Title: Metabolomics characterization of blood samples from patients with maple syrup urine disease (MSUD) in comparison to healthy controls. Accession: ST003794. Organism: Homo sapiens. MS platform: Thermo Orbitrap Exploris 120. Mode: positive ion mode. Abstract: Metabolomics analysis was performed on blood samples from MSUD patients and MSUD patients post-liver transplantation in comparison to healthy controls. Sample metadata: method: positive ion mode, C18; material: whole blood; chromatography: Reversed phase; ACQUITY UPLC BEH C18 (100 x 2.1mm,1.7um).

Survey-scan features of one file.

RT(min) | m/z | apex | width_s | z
6.42 | 248.2450 | 1.7e6 | 13 | -
6.42 | 323.2939 | 1.2e6 | 7 | -
6.42 | 436.2810 | 1.1e6 | 5 | -
6.42 | 402.3208 | 1.1e6 | 3 | -
6.42 | 393.2088 | 9.0e5 | 2 | -
6.43 | 533.5028 | 1.2e7 | 3 | 1
6.43 | 237.2209 | 1.2e7 | 3 | 1
6.43 | 81.0703 | 1.0e7 | 13 | -
6.43 | 219.2103 | 7.5e6 | 5 | 1
6.43 | 84.0673 | 3.2e6 | 5 | -
6.43 | 313.2733 | 2.2e6 | 7 | -
6.43 | 112.8959 | 1.6e6 | 22 | -
6.43 | 282.1945 | 1.6e6 | 7 | -
6.43 | 443.3329 | 8.7e5 | 2 | -
6.44 | 429.3834 | 2.4e6 | 7 | -
6.44 | 200.1642 | 2.0e6 | 3 | -
6.44 | 241.2214 | 2.0e6 | 3 | -
6.44 | 341.2654 | 1.8e6 | 2 | -
6.45 | 107.0857 | 9.9e6 | 5 | -
6.45 | 484.4715 | 4.0e6 | 6 | -
6.45 | 203.1792 | 3.7e6 | 5 | -
6.45 | 96.9221 | 2.9e6 | 23 | -
6.45 | 140.1068 | 2.8e6 | 3 | -
6.45 | 221.2261 | 2.4e6 | 4 | -
6.45 | 524.2963 | 1.8e6 | 6 | -
6.45 | 82.0737 | 1.7e6 | 6 | -
6.45 | 123.1168 | 1.0e7 | 4 | -
6.45 | 302.2446 | 7.9e6 | 4 | -
6.45 | 165.1635 | 6.5e6 | 4 | -
6.45 | 137.1324 | 4.9e6 | 5 | -
6.45 | 154.1225 | 3.9e6 | 4 | -
6.45 | 262.2524 | 3.7e6 | 4 | -
6.45 | 70.0660 | 3.0e6 | 4 | -
6.45 | 809.5848 | 2.5e6 | 7 | -
6.45 | 380.1872 | 1.8e6 | 4 | -
6.45 | 419.2770 | 1.7e6 | 3 | -
6.45 | 70.3157 | 1.6e6 | 3 | -
6.45 | 123.0805 | 1.6e6 | 7 | -
6.46 | 242.2473 | 1.4e7 | 4 | 1
6.46 | 128.1070 | 1.4e7 | 5 | -
6.46 | 196.1693 | 1.2e7 | 4 | 1
6.46 | 147.1166 | 1.2e7 | 3 | -
6.46 | 175.1479 | 1.2e7 | 4 | 1
6.46 | 161.1323 | 1.0e7 | 4 | -
6.46 | 133.1011 | 9.4e6 | 4 | -
6.46 | 163.1479 | 9.2e6 | 5 | 1
6.46 | 189.1635 | 9.0e6 | 4 | 1
6.46 | 238.2163 | 8.7e6 | 4 | -
6.46 | 93.0702 | 7.3e6 | 5 | -
6.46 | 179.1791 | 7.2e6 | 4 | -
6.46 | 179.1428 | 6.4e6 | 4 | -
6.46 | 97.0651 | 5.4e6 | 6 | -
6.46 | 193.1585 | 5.4e6 | 5 | -
6.46 | 168.1381 | 5.1e6 | 5 | -
6.46 | 167.1428 | 5.0e6 | 5 | -
6.46 | 70.0648 | 5.0e6 | 5 | -
6.46 | 151.1480 | 4.3e6 | 5 | -
6.46 | 151.1116 | 3.8e6 | 5 | -
6.46 | 131.0855 | 2.4e6 | 5 | -
6.46 | 279.0282 | 2.1e6 | 4 | -
6.46 | 106.0654 | 1.8e6 | 6 | -
6.46 | 744.5518 | 1.7e6 | 6 | -
6.46 | 331.1450 | 1.6e6 | 5 | -
6.46 | 84.0855 | 1.4e6 | 9 | -
6.47 | 479.3332 | 8.5e6 | 5 | -
6.47 | 182.1538 | 7.3e6 | 5 | -
6.47 | 181.1584 | 6.6e6 | 5 | -
6.47 | 100.0760 | 5.8e6 | 5 | -
6.47 | 165.1273 | 5.3e6 | 4 | -
6.47 | 207.1739 | 5.1e6 | 5 | -
6.47 | 95.0495 | 4.4e6 | 4 | -
6.47 | 79.0547 | 4.0e6 | 5 | -
6.47 | 137.0960 | 3.8e6 | 4 | -
6.47 | 153.1272 | 3.7e6 | 4 | -
6.47 | 221.1896 | 3.6e6 | 4 | -
6.47 | 283.2737 | 3.2e6 | 5 | -
6.47 | 413.2653 | 2.8e6 | 11 | -
6.47 | 83.0493 | 2.7e6 | 6 | -
6.47 | 223.1537 | 1.6e6 | 32 | -
6.47 | 511.3021 | 1.4e6 | 5 | -
6.47 | 182.1903 | 1.3e6 | 3 | -
6.47 | 150.1357 | 1.2e6 | 3 | -
6.47 | 80.1525 | 1.1e6 | 4 | -
6.48 | 184.0731 | 5.1e6 | 10 | -
6.48 | 477.3181 | 4.6e6 | 5 | 1
6.48 | 439.3407 | 2.6e6 | 7 | -
6.48 | 498.2347 | 2.4e6 | 2 | -
6.48 | 316.2301 | 2.4e6 | 3 | -
6.48 | 490.3728 | 1.8e6 | 6 | -
6.48 | 303.2486 | 1.8e6 | 3 | -
6.48 | 140.1150 | 1.7e6 | 6 | -
6.48 | 171.1174 | 1.3e6 | 7 | -
6.49 | 518.3207 | 1.1e7 | 4 | 1
6.49 | 415.3088 | 5.8e6 | 16 | -
6.49 | 482.2609 | 4.0e6 | 3 | -
6.49 | 476.2530 | 3.4e6 | 3 | -
6.49 | 357.2673 | 2.8e6 | 7 | -
6.49 | 547.5187 | 2.2e6 | 2 | -
6.49 | 295.1873 | 2.0e6 | 4 | -
6.49 | 98.9845 | 1.8e6 | 17 | -
6.49 | 745.5538 | 1.7e6 | 3 | -
6.49 | 528.4975 | 1.7e6 | 11 | -
6.49 | 495.3084 | 1.3e6 | 4 | -
6.49 | 157.1221 | 1.1e6 | 3 | -
6.49 | 88.1277 | 9.9e5 | 14 | -
6.49 | 501.3751 | 1.4e7 | 3 | 1
6.49 | 342.2995 | 9.1e6 | 2 | 1
6.49 | 163.0724 | 8.3e6 | 3 | -
6.49 | 369.2600 | 7.5e6 | 3 | -
6.49 | 251.1610 | 6.9e6 | 3 | -
6.49 | 364.2812 | 5.5e6 | 3 | -
6.49 | 383.2757 | 4.5e6 | 2 | -
6.49 | 179.1037 | 3.5e6 | 3 | -
6.49 | 84.0674 | 3.2e6 | 3 | -
6.49 | 193.1194 | 2.8e6 | 1 | -
6.49 | 249.1566 | 2.0e6 | 4 | -
6.49 | 136.0215 | 1.7e6 | 22 | -
6.49 | 90.0553 | 1.5e6 | 46 | -
6.49 | 94.0655 | 1.5e6 | 38 | -
6.49 | 720.5874 | 1.4e6 | 5 | -
6.49 | 113.0598 | 1.1e6 | 8 | -
6.50 | 464.3126 | 1.4e7 | 3 | 1
6.50 | 544.3363 | 1.0e7 | 3 | 1
6.50 | 397.2787 | 8.7e6 | 44 | -
6.50 | 675.5420 | 8.6e6 | 5 | 1
6.50 | 806.5680 | 5.3e6 | 3 | 1
6.50 | 360.2556 | 4.5e6 | 3 | -
6.50 | 560.3104 | 4.3e6 | 4 | -
6.50 | 534.2946 | 3.3e6 | 4 | -
6.50 | 182.9851 | 2.1e6 | 3 | -
6.50 | 391.2832 | 2.0e6 | 19 | -
6.50 | 385.1775 | 1.5e6 | 5 | -
6.50 | 144.1746 | 1.3e6 | 3 | -
6.50 | 384.2064 | 1.0e6 | 2 | -
6.51 | 356.2634 | 1.1e7 | 28 | -
6.51 | 282.2214 | 9.3e6 | 2 | -
6.51 | 339.2370 | 8.9e6 | 36 | -
6.51 | 512.5025 | 7.9e6 | 3 | 1
6.51 | 732.5461 | 5.5e6 | 11 | -
6.51 | 808.5804 | 4.7e6 | 8 | -
6.51 | 486.2939 | 3.6e6 | 3 | -
6.51 | 458.3831 | 3.6e6 | 3 | -
6.51 | 459.3074 | 3.5e6 | 3 | -
6.51 | 466.3361 | 3.2e6 | 6 | -
6.51 | 435.3069 | 2.8e6 | 2 | -
6.51 | 556.5287 | 2.6e6 | 4 | -
6.51 | 393.2967 | 2.5e6 | 7 | -
6.51 | 342.2456 | 2.4e6 | 3 | -
6.51 | 319.1510 | 2.1e6 | 19 | -
6.51 | 105.0425 | 1.4e6 | 5 | -
6.51 | 324.2894 | 1.2e6 | 2 | -
6.52 | 535.5188 | 1.3e7 | 2 | -
6.52 | 701.5579 | 4.0e6 | 8 | -
6.52 | 257.2602 | 3.5e6 | 3 | -
6.52 | 127.1117 | 1.2e6 | 7 | -
6.52 | 82.0656 | 1.3e7 | 23 | -
6.52 | 297.2894 | 1.2e7 | 2 | -
6.52 | 316.3204 | 4.3e6 | 5 | -
6.53 | 581.3988 | 3.4e6 | 8 | -
6.53 | 228.1957 | 3.1e6 | 7 | -
6.53 | 72.0449 | 1.7e6 | 6 | -
6.54 | 191.1793 | 4.8e6 | 6 | -
6.54 | 195.1742 | 4.2e6 | 4 | -
6.54 | 281.0302 | 3.5e6 | 3 | -
6.54 | 205.1950 | 3.3e6 | 7 | -
6.54 | 283.5355 | 2.6e6 | 6 | -
6.55 | 177.1636 | 7.8e6 | 6 | -
6.55 | 264.2684 | 4.7e6 | 4 | -
6.55 | 213.2040 | 3.3e6 | 7 | -
6.55 | 223.2051 | 3.2e6 | 3 | -
6.55 | 83.0496 | 2.7e6 | 6 | -
6.55 | 121.1012 | 1.4e7 | 14 | -
6.55 | 149.1323 | 1.1e7 | 5 | -
6.55 | 70.5687 | 9.7e6 | 6 | -
6.55 | 70.5699 | 6.8e6 | 5 | -
6.55 | 283.1923 | 6.0e6 | 6 | -
6.55 | 240.2682 | 5.8e6 | 3 | -
6.55 | 209.1897 | 4.4e6 | 4 | -
6.55 | 574.5339 | 4.1e6 | 3 | -
6.55 | 86.0604 | 2.8e6 | 11 | -
6.55 | 70.8196 | 2.6e6 | 6 | -
6.55 | 452.3123 | 2.4e6 | 3 | -
6.55 | 80.1518 | 2.0e6 | 4 | -
6.55 | 80.0732 | 1.6e6 | 5 | -
6.55 | 81.1692 | 1.2e6 | 6 | -
6.56 | 135.1167 | 1.2e7 | 6 | -
6.56 | 111.0806 | 6.0e6 | 6 | -
6.56 | 125.0961 | 4.7e6 | 6 | -
6.56 | 198.2213 | 2.8e6 | 4 | -
6.56 | 74.0969 | 2.7e6 | 7 | -
6.56 | 303.0562 | 2.5e6 | 5 | -
6.56 | 171.1571 | 2.4e6 | 5 | -
6.56 | 70.8206 | 2.3e6 | 6 | -
6.57 | 482.3233 | 9.8e6 | 4 | 1
6.57 | 481.3490 | 5.9e6 | 3 | -
6.57 | 299.3050 | 3.9e6 | 6 | -
6.57 | 768.4922 | 3.1e6 | 8 | -
6.58 | 283.3722 | 4.9e6 | 2 | -
6.58 | 305.2636 | 2.8e6 | 5 | -
6.58 | 80.1420 | 1.5e6 | 9 | -
